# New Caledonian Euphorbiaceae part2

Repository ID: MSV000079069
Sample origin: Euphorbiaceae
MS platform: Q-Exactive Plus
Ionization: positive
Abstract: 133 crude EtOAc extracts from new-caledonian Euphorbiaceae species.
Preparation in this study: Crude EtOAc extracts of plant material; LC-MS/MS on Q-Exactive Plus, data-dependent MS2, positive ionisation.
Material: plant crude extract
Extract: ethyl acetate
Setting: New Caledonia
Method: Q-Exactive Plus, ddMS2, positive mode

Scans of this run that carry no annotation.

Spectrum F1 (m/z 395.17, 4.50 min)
strong (>30%): 98.0968 311.1169
medium (5-30%): 182.1539
weak (<5%): 57.0705 81.0701 85.0652 96.0810 99.0998 293.1069 294.0887 312.1198 335.2166 365.0623 395.1728

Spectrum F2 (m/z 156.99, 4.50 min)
strong (>30%): 74.9380 106.9922 115.9642 125.0026
medium (5-30%): 78.9975 92.9484 97.0079 133.9746
weak (<5%): 53.9398 72.9377 110.0714 113.9640 114.9655 126.9554

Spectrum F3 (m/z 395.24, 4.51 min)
strong (>30%): 98.0967 311.1167
medium (5-30%): 182.1536 195.0991 312.1187 335.2178
weak (<5%): 57.0705 65.9011 65.9040 67.0551 79.0214 99.1000 294.0902 395.2391

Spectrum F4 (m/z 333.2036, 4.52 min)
strong (>30%): 301.1776
medium (5-30%): 52.9852 62.9749 77.9651 178.1520 333.2039

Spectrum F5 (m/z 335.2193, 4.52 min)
strong (>30%): 335.2191
medium (5-30%): 247.1543 265.1652
weak (<5%): 52.0420 85.9200 95.0857 256.2763 281.1304

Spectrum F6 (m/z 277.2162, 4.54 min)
strong (>30%): 67.0548 79.0547 81.0704 93.0702 95.0859 107.0858 121.1013 135.1168 149.1325
medium (5-30%): 71.0497 109.1014 119.0856 133.1010 277.2166

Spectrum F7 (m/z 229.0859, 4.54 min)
strong (>30%): 169.0647 183.0804
medium (5-30%): 153.0699 155.0855 165.0699 168.0569 170.0684 184.0837 187.0753
weak (<5%): 141.0697 145.0650 156.0889 159.0805 188.0786

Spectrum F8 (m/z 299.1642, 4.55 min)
strong (>30%): 183.0804 197.0961
medium (5-30%): 60.0449 169.0651 169.1013 171.0800 185.0960 187.0753 198.1032 199.1116 209.0962 211.1112 229.0860 239.1427

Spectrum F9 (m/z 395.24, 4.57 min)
strong (>30%): 98.0969 311.1175
medium (5-30%): 64.0541 182.1542 335.2193 395.2438
weak (<5%): 57.0705 96.0811 99.1001 195.0992 283.7039 293.1077 294.0919 312.1192

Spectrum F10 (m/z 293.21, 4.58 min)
strong (>30%): 95.0496 151.1118
medium (5-30%): 55.0550 67.0549 71.0861 81.0705 83.0859 93.0703 95.0858 107.0856 119.0858 145.1013 163.1115 293.2110

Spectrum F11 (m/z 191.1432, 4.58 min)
strong (>30%): 71.0498 105.9634 107.0858 109.1015 121.1013 123.0806 131.0856 133.1013 135.0805 147.1167 163.0279 173.1328 191.1429
medium (5-30%): 105.0703

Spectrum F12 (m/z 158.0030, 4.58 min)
strong (>30%): 106.9922 125.0026
medium (5-30%): 55.9351 74.9381 78.9975 97.0079 115.9643 117.9597 128.9508 135.9453
weak (<5%): 76.9334 102.0917 133.9745 146.9613
